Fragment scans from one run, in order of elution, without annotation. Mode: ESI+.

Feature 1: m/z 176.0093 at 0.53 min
77.000 6
86.004 43
86.996 10
95.009 100
96.006 17
97.010 3
97.992 4
99.007 3
104.012 14
107.002 5
107.128 4
107.993 6
116.004 27
117.998 8
125.010 6
136.999 4

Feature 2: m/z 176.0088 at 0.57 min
76.997 12
77.987 8
78.991 13
86.004 63
87.000 6
88.002 7
95.009 100
95.997 12
97.998 4
98.960 6
99.003 7
104.013 49
107.002 10
108.014 6
116.006 83
116.990 11
125.010 12
134.977 4
146.008 19
170.054 5

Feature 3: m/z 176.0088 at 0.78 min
76.997 4
77.987 7
86.003 27
86.992 4
95.009 100
96.001 4
104.013 21
106.999 13
116.005 8
116.045 6
116.993 4
118.993 4
125.014 3
137.006 5
146.008 7
155.011 4

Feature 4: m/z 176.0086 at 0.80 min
77.000 19
77.988 5
86.004 60
86.974 4
90.985 6
95.009 100
95.972 5
102.952 8
104.014 27
116.007 40
116.102 6
116.995 9
118.994 17
125.010 4
137.001 5
137.926 4
146.007 10

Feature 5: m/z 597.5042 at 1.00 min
154.981 7
172.996 21
174.990 13
188.985 8
306.868 6
321.881 7
321.929 16
360.898 7
395.480 13
395.982 9
424.482 14
451.494 44
453.897 5
498.501 10
498.743 6
519.491 35
519.715 15
526.730 8
527.918 5
528.491 100
528.736 11
537.524 12
558.483 10
565.893 8
565.976 10

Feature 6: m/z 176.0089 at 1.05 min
74.975 4
76.996 8
78.990 5
86.003 54
86.990 19
93.939 5
95.010 100
95.991 8
96.007 6
97.998 6
102.950 5
104.015 59
106.998 15
116.004 52
125.013 5
146.007 12

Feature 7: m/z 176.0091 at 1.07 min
76.999 9
77.988 13
86.002 53
87.000 14
88.078 4
94.965 4
95.009 100
96.001 14
97.005 13
104.012 17
107.002 26
109.986 8
116.005 37
117.999 6
118.033 4

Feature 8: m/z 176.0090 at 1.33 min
74.978 3
76.999 8
77.988 4
86.004 43
86.995 14
95.009 100
95.998 9
97.005 6
103.988 4
104.015 45
116.006 13
116.995 4
118.990 3

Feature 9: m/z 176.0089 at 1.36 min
77.000 8
86.004 31
86.996 16
91.968 7
95.009 100
95.995 8
101.988 5
102.951 5
104.015 49
107.020 9
116.007 26
125.011 17
136.959 4
146.005 15
152.987 5

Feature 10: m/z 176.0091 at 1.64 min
77.071 3
77.989 5
79.021 4
86.002 49
86.996 16
88.000 4
95.010 100
95.998 11
101.045 4
104.012 27
108.011 4
113.021 4
116.005 35
118.954 4
125.012 9
137.000 5
146.010 4

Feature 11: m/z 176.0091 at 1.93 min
69.994 7
77.000 19
86.006 17
86.995 7
87.999 4
94.956 4
95.009 100
96.001 14
96.035 6
97.995 7
104.015 31
107.002 7
107.111 4
108.996 6
116.005 30
116.995 7
118.014 5
120.956 3
125.012 7
137.137 4
146.007 17

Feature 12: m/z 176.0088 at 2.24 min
76.998 5
86.004 27
86.992 8
94.974 6
95.009 100
95.049 3
96.001 13
97.010 4
102.949 3
104.014 25
107.983 6
116.006 19
117.143 4
118.001 3
120.001 3
125.006 4
137.156 4
146.007 14

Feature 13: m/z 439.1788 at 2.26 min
79.022 100
128.063 8
129.069 4
131.085 6
137.061 16
143.053 4
159.083 11
160.054 7
174.024 8
174.069 8
184.113 6
189.081 10
189.100 16
201.087 8
205.130 8
207.026 7
219.102 64
230.114 5
241.043 7
261.160 7
277.026 7
363.102 9
371.076 6

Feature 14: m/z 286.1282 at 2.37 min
85.032 7
101.022 6
107.083 8
111.044 19
116.014 8
127.033 6
128.043 5
140.959 6
141.053 9
153.020 20
153.054 67
171.029 6
180.995 10
185.078 25
186.093 4
191.109 7
194.050 5
195.026 17
195.061 13
211.058 12
212.060 11
237.050 8
237.074 27
238.084 7
256.101 4
269.071 11
269.104 100

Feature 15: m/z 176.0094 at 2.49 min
76.884 3
76.992 9
77.989 4
86.003 40
95.008 100
95.998 7
97.993 5
104.015 25
107.000 3
107.994 6
108.994 7
110.016 4
116.006 55
117.007 5
125.008 11
137.007 4
146.009 19

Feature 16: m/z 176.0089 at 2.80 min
76.998 6
77.986 7
85.991 6
86.005 22
86.989 7
95.009 100
95.100 3
97.004 4
104.016 21
107.000 8
108.009 7
116.007 26
125.011 18
146.008 26

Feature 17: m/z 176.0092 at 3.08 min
77.000 23
77.986 4
79.022 6
86.003 44
86.990 11
95.008 100
95.999 7
102.954 4
104.017 17
108.994 6
109.043 4
116.007 48
124.994 6
125.011 13
129.005 4
134.978 4
146.008 34
160.020 5

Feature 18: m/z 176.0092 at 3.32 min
76.977 10
76.999 8
77.988 13
80.980 6
86.003 43
95.009 100
104.016 43
107.002 7
107.998 9
113.074 7
116.006 37
117.003 6
125.010 10
146.008 6

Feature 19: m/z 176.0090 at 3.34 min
76.986 10
77.987 27
86.003 47
95.009 100
96.003 17
97.996 12
102.085 5
104.015 64
108.011 14
108.998 12
116.005 63
117.002 14
117.994 9
125.010 55
146.008 19

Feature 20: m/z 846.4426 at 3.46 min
83.050 3
107.085 17
111.043 7
119.085 100
120.089 7
129.054 7
133.066 4
135.081 64
136.083 3
147.064 3
281.139 11
415.211 76
416.214 11
432.241 3

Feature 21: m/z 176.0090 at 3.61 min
77.002 5
80.011 5
86.005 37
86.993 8
95.010 100
96.003 8
103.995 8
104.014 29
105.011 7
108.008 4
110.978 3
116.005 16
117.883 3
125.011 10
137.001 3
146.006 7
155.009 3

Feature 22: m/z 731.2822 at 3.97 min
149.063 7
293.054 5
307.979 5
308.032 13
308.063 51
309.081 11
355.170 10
357.080 4
377.130 100
378.052 8
378.140 16
395.143 9
396.155 6
462.201 6
519.415 8
662.163 4
664.191 4
714.553 4

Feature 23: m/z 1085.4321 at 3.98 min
153.019 7
154.982 14
167.087 10
203.072 11
269.072 8
287.088 11
308.063 26
309.056 12
323.112 6
361.050 7
377.138 100
377.196 8
378.135 14
380.067 6
381.072 13
430.131 6
577.030 8
582.640 10
584.292 9
622.038 8
636.056 9
645.193 7
659.295 5
663.231 11
722.177 6
871.024 12
943.271 8
1021.261 10

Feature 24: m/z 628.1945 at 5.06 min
73.047 14
91.058 13
149.043 5
167.054 8
207.032 13
221.085 3
223.066 34
224.063 13
224.966 4
225.043 100
226.040 21
227.035 10
267.000 11
267.995 6
270.976 4
281.052 15
283.033 14
285.012 37
286.008 5
287.000 4
297.085 21
299.062 64
300.064 28
301.058 6
340.043 5
341.021 6
355.069 76
356.067 12
356.182 5
359.033 12
371.105 29
372.099 9
373.094 12
429.083 9
445.119 6
446.116 4

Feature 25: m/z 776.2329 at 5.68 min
73.046 13
91.058 27
149.045 9
167.055 34
207.030 7
223.064 24
224.067 7
225.044 58
226.040 11
267.003 11
281.051 20
283.028 7
285.007 45
286.009 9
297.084 10
298.085 8
299.062 100
300.068 12
301.062 8
303.018 8
355.071 77
356.071 16
357.074 7
359.028 30
360.023 15
371.059 6
371.103 51
372.101 9
415.041 7
429.093 32
430.093 9
445.122 23
446.123 7
503.102 5
504.109 6
693.996 8

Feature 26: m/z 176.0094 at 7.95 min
77.000 7
77.990 7
86.005 26
86.995 13
95.009 100
96.002 4
102.951 3
104.014 42
107.000 5
116.006 19
116.997 7
125.010 7
126.010 3
137.005 3
146.007 14

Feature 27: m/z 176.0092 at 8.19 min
76.998 7
79.023 4
86.005 15
86.993 8
95.009 100
96.000 10
104.014 40
107.003 11
116.006 37
118.001 3
125.011 4
137.003 5
146.008 4

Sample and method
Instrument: Maxis II HD Bruker q-TOF
Run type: standard
Study: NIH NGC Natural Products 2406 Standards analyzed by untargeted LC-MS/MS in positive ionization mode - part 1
